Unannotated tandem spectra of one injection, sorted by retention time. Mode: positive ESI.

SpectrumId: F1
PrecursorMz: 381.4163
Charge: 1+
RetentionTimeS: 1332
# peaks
163.1603 <11>
169.1662 <23>
173.2112 <12>
179.1425 <15>
181.1092 <33>
185.0930 <8>
197.2158 <46>
199.2438 <17>
201.1402 <30>
215.1800 <61>
221.0819 <10>
225.1791 <32>
229.2030 <21>
233.1438 <10>
243.2010 <100>
247.1706 <14>
257.1170 <11>
261.1516 <82>
275.2094 <28>
279.2391 <11>
293.1823 <17>
335.8496 <9>

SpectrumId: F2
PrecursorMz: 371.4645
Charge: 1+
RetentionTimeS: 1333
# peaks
131.0546 <7>
147.1698 <100>
148.1703 <4>
240.8544 <19>
241.2666 <46>
259.2576 <60>
302.9292 <4>
355.1284 <13>

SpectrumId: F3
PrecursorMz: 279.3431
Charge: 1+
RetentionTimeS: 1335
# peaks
149.1333 <54>
201.1633 <17>
205.0701 <23>
205.2599 <7>
219.1167 <100>
261.1589 <4>

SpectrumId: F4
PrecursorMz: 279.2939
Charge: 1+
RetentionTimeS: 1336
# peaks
149.0990 <69>
201.1437 <31>
204.8030 <3>
205.1689 <16>
215.2333 <4>
219.1221 <100>
221.0233 <4>
233.1166 <3>
261.1677 <6>

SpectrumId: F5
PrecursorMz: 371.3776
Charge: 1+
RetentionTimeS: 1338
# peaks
129.1574 <100>
147.1671 <26>
241.2460 <10>
259.2376 <24>
355.1597 <5>

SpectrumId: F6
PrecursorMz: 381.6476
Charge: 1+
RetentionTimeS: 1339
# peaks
147.1718 <7>
161.1350 <7>
163.1846 <7>
169.1427 <13>
175.1078 <6>
179.1854 <16>
181.1854 <15>
187.1510 <12>
197.1355 <24>
199.1484 <13>
201.1593 <21>
214.8696 <7>
215.1586 <63>
221.1932 <12>
225.1904 <42>
228.8796 <5>
243.1761 <100>
247.2779 <9>
261.1436 <41>
275.2009 <24>
279.2139 <6>
293.2198 <12>

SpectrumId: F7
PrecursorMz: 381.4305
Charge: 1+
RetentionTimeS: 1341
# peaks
161.1455 <7>
163.1575 <7>
169.2173 <8>
171.2174 <6>
173.1973 <7>
181.1472 <19>
187.1550 <16>
197.2186 <19>
199.2005 <9>
201.1994 <16>
207.1155 <8>
215.2171 <61>
221.1946 <7>
225.1633 <35>
243.1816 <100>
247.2191 <8>
257.1656 <11>
261.2124 <61>
262.1170 <7>
275.1964 <31>
279.1927 <27>
293.2053 <17>

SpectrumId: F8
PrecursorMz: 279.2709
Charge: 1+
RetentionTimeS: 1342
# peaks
149.1518 <83>
167.0705 <9>
201.0740 <24>
203.2105 <6>
205.1053 <44>
219.1377 <100>
223.0831 <4>
233.1711 <4>
261.1760 <5>

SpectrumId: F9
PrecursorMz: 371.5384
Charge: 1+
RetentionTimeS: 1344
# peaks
129.1566 <100>
147.1330 <81>
241.2137 <14>
258.8982 <3>
259.2260 <42>
274.9920 <5>
315.1171 <4>
355.2072 <9>

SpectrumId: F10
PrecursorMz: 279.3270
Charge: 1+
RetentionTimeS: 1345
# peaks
149.1359 <51>
173.1369 <7>
201.1338 <19>
205.1308 <17>
219.1378 <100>

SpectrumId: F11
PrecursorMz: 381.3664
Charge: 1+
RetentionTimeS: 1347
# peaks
143.1736 <10>
161.0900 <10>
163.2143 <19>
169.1990 <19>
173.1532 <31>
179.2192 <21>
181.1651 <16>
187.1988 <22>
193.1740 <10>
197.1393 <38>
199.1561 <17>
201.0855 <16>
205.1214 <19>
215.1672 <66>
219.0963 <10>
225.1663 <39>
229.1615 <9>
243.1704 <100>
261.1951 <74>
275.1927 <27>
279.1448 <12>
293.2226 <26>

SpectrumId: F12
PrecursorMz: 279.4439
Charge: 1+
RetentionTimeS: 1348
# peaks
149.1519 <51>
193.9297 <5>
201.0743 <17>
205.1489 <15>
205.2318 <3>
219.1184 <100>
220.1483 <4>
239.9921 <3>
261.0870 <6>

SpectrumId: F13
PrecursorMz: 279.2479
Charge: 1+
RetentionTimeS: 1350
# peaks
149.1263 <67>
163.1098 <4>
201.0817 <15>
204.8046 <3>
205.0986 <14>
215.0856 <4>
217.1796 <6>
219.1586 <100>
220.1848 <12>
237.1482 <4>
261.1171 <4>

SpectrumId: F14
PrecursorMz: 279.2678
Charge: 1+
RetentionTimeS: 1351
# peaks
149.1096 <100>
155.0570 <4>
163.1170 <6>
166.8981 <6>
200.9051 <12>
205.1424 <33>
215.1791 <7>
219.1287 <79>
258.1167 <8>
260.3218 <8>

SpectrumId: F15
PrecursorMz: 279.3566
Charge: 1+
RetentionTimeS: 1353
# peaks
149.1248 <43>
201.1670 <11>
205.1465 <20>
219.1207 <100>
249.1797 <4>
261.1740 <8>
263.2420 <4>

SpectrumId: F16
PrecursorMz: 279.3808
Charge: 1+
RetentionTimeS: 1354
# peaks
149.1216 <100>
167.1792 <4>
173.1277 <11>
201.1139 <41>
204.9498 <12>
205.1630 <13>
219.1395 <100>
223.1649 <11>
233.2106 <9>
243.2539 <7>

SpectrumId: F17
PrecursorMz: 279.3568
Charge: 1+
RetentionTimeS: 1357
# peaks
149.1262 <28>
171.1887 <4>
201.1528 <5>
205.0771 <15>
219.1021 <100>
243.1166 <3>

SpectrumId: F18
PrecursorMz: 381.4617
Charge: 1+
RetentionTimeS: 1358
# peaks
161.1878 <10>
163.1164 <16>
169.1842 <19>
171.2234 <10>
179.1718 <16>
181.1765 <31>
187.1927 <12>
197.1512 <34>
199.1690 <10>
201.1449 <32>
215.2038 <42>
221.1318 <7>
225.1902 <39>
229.1841 <10>
243.1954 <74>
245.0312 <14>
247.2091 <21>
261.1998 <100>
275.1960 <26>
279.2136 <18>
293.1553 <11>
363.2343 <13>

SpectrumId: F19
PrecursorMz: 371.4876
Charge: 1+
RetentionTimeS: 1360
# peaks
111.1476 <36>
129.1712 <100>
147.1541 <45>
241.1668 <14>
259.2595 <36>
353.3983 <4>
355.1927 <4>

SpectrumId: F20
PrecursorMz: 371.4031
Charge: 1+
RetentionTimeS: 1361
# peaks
147.1643 <100>
241.2402 <37>
259.2570 <44>
354.3059 <6>

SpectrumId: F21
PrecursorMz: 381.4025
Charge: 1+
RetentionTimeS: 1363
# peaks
159.1522 <11>
163.1049 <9>
173.2040 <10>
179.1512 <18>
181.1778 <27>
187.1295 <25>
189.1391 <7>
197.1730 <46>
199.1520 <9>
201.1174 <18>
205.1769 <16>
207.1361 <9>
215.1515 <100>
217.2228 <8>
225.1809 <40>
229.1436 <9>
233.1333 <13>
243.1802 <90>
247.2026 <8>
261.1646 <98>
275.2122 <26>
279.2105 <15>

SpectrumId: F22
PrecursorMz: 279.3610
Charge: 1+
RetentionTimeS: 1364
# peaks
149.1438 <42>
191.1031 <5>
201.1971 <23>
205.1560 <34>
219.1473 <100>
225.1170 <6>
243.1797 <5>
247.1169 <6>
261.1010 <8>

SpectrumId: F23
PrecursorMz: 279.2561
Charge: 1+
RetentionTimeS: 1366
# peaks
149.1201 <65>
201.1048 <13>
205.1554 <32>
219.1701 <100>
243.1172 <5>

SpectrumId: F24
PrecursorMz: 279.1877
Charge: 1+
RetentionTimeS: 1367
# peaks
149.1286 <88>
201.1796 <26>
205.1232 <19>
219.1125 <100>
220.2107 <5>
237.9608 <4>
261.1592 <8>

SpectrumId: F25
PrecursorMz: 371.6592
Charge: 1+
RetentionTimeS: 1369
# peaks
129.1314 <100>
147.1844 <58>
223.2658 <5>
240.8689 <4>
241.1814 <26>
259.2664 <45>
303.8983 <4>
355.1456 <6>
369.8982 <4>

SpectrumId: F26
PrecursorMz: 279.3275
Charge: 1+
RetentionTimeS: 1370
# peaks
149.1167 <63>
187.1173 <6>
201.1500 <4>
205.1422 <42>
212.0068 <3>
219.1170 <100>
243.1088 <6>
261.2817 <7>

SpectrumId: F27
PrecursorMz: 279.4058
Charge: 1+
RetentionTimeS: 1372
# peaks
149.1181 <37>
167.0858 <4>
201.1383 <24>
204.9415 <13>
205.1769 <12>
219.1378 <100>
237.8668 <3>
262.1794 <5>

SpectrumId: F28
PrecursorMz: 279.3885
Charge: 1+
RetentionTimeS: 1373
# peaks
149.1228 <36>
201.1543 <14>
205.1299 <22>
219.1030 <100>
243.1902 <3>

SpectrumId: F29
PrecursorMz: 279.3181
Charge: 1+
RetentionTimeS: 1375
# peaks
149.1274 <67>
167.0854 <6>
185.2106 <10>
201.0840 <24>
205.1413 <48>
219.1692 <100>
223.1801 <9>
233.1169 <6>
261.1594 <16>
264.2108 <4>

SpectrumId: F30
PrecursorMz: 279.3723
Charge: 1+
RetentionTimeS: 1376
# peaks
149.1009 <24>
191.0233 <3>
194.1795 <3>
201.0167 <8>
205.1655 <25>
219.1120 <100>
263.3044 <4>

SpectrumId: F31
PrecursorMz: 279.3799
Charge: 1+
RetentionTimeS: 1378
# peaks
149.1372 <51>
201.0886 <21>
205.1867 <22>
219.1028 <100>
237.1481 <4>
243.1311 <4>

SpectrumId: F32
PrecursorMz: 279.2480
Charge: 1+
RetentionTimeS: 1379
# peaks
135.1795 <6>
149.1100 <77>
167.1483 <3>
169.0854 <4>
187.2419 <8>
197.1794 <7>
201.1539 <20>
205.1448 <38>
215.0857 <5>
219.1239 <100>
224.1794 <6>
232.1795 <5>
233.2755 <3>
249.2112 <4>
257.8714 <5>

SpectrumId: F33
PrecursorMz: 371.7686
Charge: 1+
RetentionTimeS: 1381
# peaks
129.1678 <100>
147.1569 <55>
219.0999 <3>
240.9256 <6>
241.2397 <28>
245.1481 <3>
259.2641 <46>
355.1914 <3>

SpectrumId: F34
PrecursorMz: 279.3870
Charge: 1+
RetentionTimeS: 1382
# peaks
149.0868 <56>
167.1169 <3>
201.1418 <8>
205.1644 <27>
219.0744 <100>

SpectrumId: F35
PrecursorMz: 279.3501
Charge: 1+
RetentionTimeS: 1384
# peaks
149.1425 <42>
201.0863 <7>
205.1894 <18>
219.1201 <100>
261.1931 <6>

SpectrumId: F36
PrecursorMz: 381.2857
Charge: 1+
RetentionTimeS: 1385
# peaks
149.0145 <12>
157.1981 <17>
161.1275 <18>
169.2057 <15>
179.1836 <9>
181.1823 <32>
183.1656 <14>
197.1782 <54>
199.1266 <15>
201.1528 <25>
205.1602 <16>
215.1836 <88>
217.1814 <12>
225.1824 <59>
233.2301 <10>
243.1980 <100>
247.1983 <19>
261.1964 <94>
275.2127 <35>
279.1720 <20>
293.1897 <23>
363.2734 <12>

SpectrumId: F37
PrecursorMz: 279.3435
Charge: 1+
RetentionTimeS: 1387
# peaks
105.0540 <3>
149.1404 <100>
173.1170 <3>
201.1137 <21>
205.1422 <51>
219.1469 <99>
243.1170 <7>
260.2421 <7>
261.2081 <8>

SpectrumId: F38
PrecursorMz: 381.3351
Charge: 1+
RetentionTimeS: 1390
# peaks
149.1795 <9>
163.1398 <11>
165.1455 <9>
171.1144 <7>
179.1475 <14>
181.1737 <39>
187.2255 <18>
197.2155 <44>
199.2108 <13>
201.1597 <26>
205.1473 <23>
215.1903 <65>
225.1505 <37>
235.2121 <7>
243.1707 <100>
257.1697 <14>
261.1812 <74>
275.1821 <39>
279.1114 <7>
293.2350 <24>
363.2816 <15>
364.3984 <7>

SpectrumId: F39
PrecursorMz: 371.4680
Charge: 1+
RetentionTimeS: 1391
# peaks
147.1824 <100>
219.1791 <4>
223.0997 <11>
241.2754 <28>
259.2808 <89>
312.1486 <5>
355.0483 <7>

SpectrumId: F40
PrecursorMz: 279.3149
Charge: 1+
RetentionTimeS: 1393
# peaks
149.1402 <65>
167.0249 <4>
191.0856 <3>
201.1745 <14>
205.1511 <15>
219.1388 <100>
223.1246 <3>
261.0887 <4>

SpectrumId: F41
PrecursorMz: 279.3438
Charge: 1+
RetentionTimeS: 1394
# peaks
149.1190 <46>
167.1170 <5>
201.1301 <23>
204.8973 <5>
205.1880 <12>
219.1312 <100>
247.2109 <6>

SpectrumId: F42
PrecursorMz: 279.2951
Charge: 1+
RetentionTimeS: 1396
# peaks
128.1165 <3>
149.1236 <68>
201.0924 <9>
205.1141 <18>
205.2537 <5>
219.1107 <100>
260.3042 <6>

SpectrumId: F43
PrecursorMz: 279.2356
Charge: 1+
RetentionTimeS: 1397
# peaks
149.1205 <30>
185.2108 <3>
191.1799 <5>
201.1424 <10>
205.1723 <10>
219.1536 <100>
261.1406 <4>

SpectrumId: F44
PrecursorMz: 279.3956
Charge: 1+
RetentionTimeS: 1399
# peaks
149.1014 <53>
167.0926 <3>
201.1247 <21>
205.0867 <20>
219.1428 <100>

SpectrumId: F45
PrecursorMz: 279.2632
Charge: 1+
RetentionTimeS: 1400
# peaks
149.1443 <92>
188.9921 <4>
201.0913 <15>
204.7773 <4>
205.1476 <19>
213.2419 <8>
219.1201 <100>
222.2416 <4>
233.1483 <5>
237.9299 <5>
243.1505 <5>

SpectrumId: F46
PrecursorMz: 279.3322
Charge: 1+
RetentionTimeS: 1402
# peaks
149.1528 <43>
176.9658 <4>
189.1483 <3>
201.0901 <13>
205.1001 <20>
219.1115 <100>
237.9784 <5>
261.3132 <5>

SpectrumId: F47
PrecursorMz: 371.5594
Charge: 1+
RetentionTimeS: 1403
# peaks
129.1541 <100>
147.1596 <44>
241.2639 <16>
259.2519 <26>
353.3953 <3>

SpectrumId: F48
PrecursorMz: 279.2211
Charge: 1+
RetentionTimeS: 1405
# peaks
149.1398 <42>
201.1766 <11>
205.1376 <24>
219.1289 <100>

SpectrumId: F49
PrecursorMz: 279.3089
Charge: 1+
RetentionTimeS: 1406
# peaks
149.1392 <65>
197.1171 <3>
201.1068 <21>
205.1648 <15>
219.1082 <100>
243.2853 <10>
261.3045 <4>

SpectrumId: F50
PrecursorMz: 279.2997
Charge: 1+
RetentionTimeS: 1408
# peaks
149.1323 <47>
201.1689 <12>
205.1172 <24>
215.2328 <4>
219.1198 <100>
223.1715 <4>
243.2398 <5>
261.1719 <8>

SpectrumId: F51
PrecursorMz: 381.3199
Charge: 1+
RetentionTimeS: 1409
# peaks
149.1323 <6>
163.2049 <17>
169.1551 <8>
173.1517 <15>
179.1448 <16>
181.1623 <29>
187.2132 <12>
197.1942 <41>
199.1564 <18>
201.1465 <17>
205.1559 <9>
207.2560 <6>
215.2131 <73>
225.1923 <35>
233.1539 <20>
243.1631 <100>
247.2006 <8>
257.1507 <8>
261.1790 <50>
275.1758 <34>
279.2101 <7>
293.1654 <10>

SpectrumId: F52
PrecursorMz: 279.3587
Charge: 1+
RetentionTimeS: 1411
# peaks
149.1517 <65>
167.1015 <4>
201.1442 <18>
205.1552 <33>
215.1170 <5>
219.1100 <100>
225.2752 <4>
236.9921 <3>
237.2482 <3>
237.8357 <4>
261.2363 <9>

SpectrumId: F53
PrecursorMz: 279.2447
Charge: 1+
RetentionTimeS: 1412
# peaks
149.1105 <100>
191.2108 <4>
201.1062 <19>
205.1051 <22>
219.1549 <92>
223.1739 <25>
261.2213 <7>

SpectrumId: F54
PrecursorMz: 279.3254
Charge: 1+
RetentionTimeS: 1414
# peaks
149.1674 <58>
167.0545 <3>
187.1613 <7>
201.1333 <20>
205.1459 <42>
219.1597 <100>
223.1228 <8>
235.2732 <5>
243.2020 <9>
251.0545 <14>
255.9607 <4>
261.1930 <10>

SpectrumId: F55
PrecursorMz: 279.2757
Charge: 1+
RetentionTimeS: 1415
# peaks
149.1301 <58>
167.1027 <4>
193.9815 <7>
201.0566 <27>
205.1238 <23>
219.1406 <100>
233.1545 <4>
261.1779 <3>

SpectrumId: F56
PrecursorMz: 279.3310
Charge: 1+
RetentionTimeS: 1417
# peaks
149.1558 <33>
167.0539 <5>
201.1287 <24>
205.1129 <35>
219.1154 <100>
225.2419 <5>
233.0231 <6>
243.1354 <6>
261.2829 <3>

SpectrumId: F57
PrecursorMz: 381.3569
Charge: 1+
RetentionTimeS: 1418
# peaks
137.1483 <10>
156.0999 <9>
161.1172 <11>
165.1259 <9>
171.1032 <16>
173.2159 <8>
179.1721 <26>
181.2131 <26>
187.2174 <15>
199.1870 <31>
201.2173 <17>
215.1900 <83>
219.2645 <10>
225.1814 <59>
233.1401 <9>
243.1604 <100>
247.1995 <21>
261.1783 <97>
275.1696 <20>
279.1688 <8>
293.2113 <27>
363.2739 <8>

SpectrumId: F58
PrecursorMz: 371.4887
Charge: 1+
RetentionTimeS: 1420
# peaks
147.1783 <100>
148.1441 <6>
205.2036 <6>
241.2306 <24>
259.2526 <64>
269.2105 <3>
285.0542 <4>
303.9293 <8>
314.3063 <7>
355.1676 <8>

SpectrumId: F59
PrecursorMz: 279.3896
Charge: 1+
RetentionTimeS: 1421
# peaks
149.1139 <56>
167.1170 <5>
187.1168 <5>
201.1172 <7>
205.1029 <41>
219.1427 <100>
243.2107 <7>
251.1484 <3>
261.1796 <3>

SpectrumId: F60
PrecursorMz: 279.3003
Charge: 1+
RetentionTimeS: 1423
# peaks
149.0815 <52>
173.1169 <5>
201.1426 <13>
205.0530 <33>
205.1669 <4>
215.0946 <3>
219.1300 <100>
243.1349 <8>
246.2420 <3>
251.1168 <5>

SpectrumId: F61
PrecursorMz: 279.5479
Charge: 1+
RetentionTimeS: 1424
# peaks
149.1261 <67>
201.1097 <17>
205.1217 <28>
219.1443 <100>
234.0858 <7>

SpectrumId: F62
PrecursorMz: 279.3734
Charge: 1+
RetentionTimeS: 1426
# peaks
91.0545 <3>
149.0938 <37>
191.1757 <4>
201.1159 <10>
205.1797 <13>
219.1204 <100>
246.2111 <5>
261.1708 <6>

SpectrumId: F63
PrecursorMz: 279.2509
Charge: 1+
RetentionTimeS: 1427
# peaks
145.1170 <8>
149.0926 <90>
187.1171 <5>
192.0543 <5>
201.1611 <16>
205.0960 <28>
215.1479 <3>
219.1400 <100>
223.1924 <4>
233.1230 <6>
260.2451 <3>

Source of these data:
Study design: Plant-insect interaction between Tithonia diversifolia and the butterfly Chlosyne lacinia was profiled by untargeted LC-MS/MS. Extracts of plant leaves and of insect feces, larvae, pupae, butterflies and eggs were compared to follow how plant metabolites are processed.
Sample: run type: blank; method: positive mode, ion trap
Project: C.lacinia e T. diversifolia
Repository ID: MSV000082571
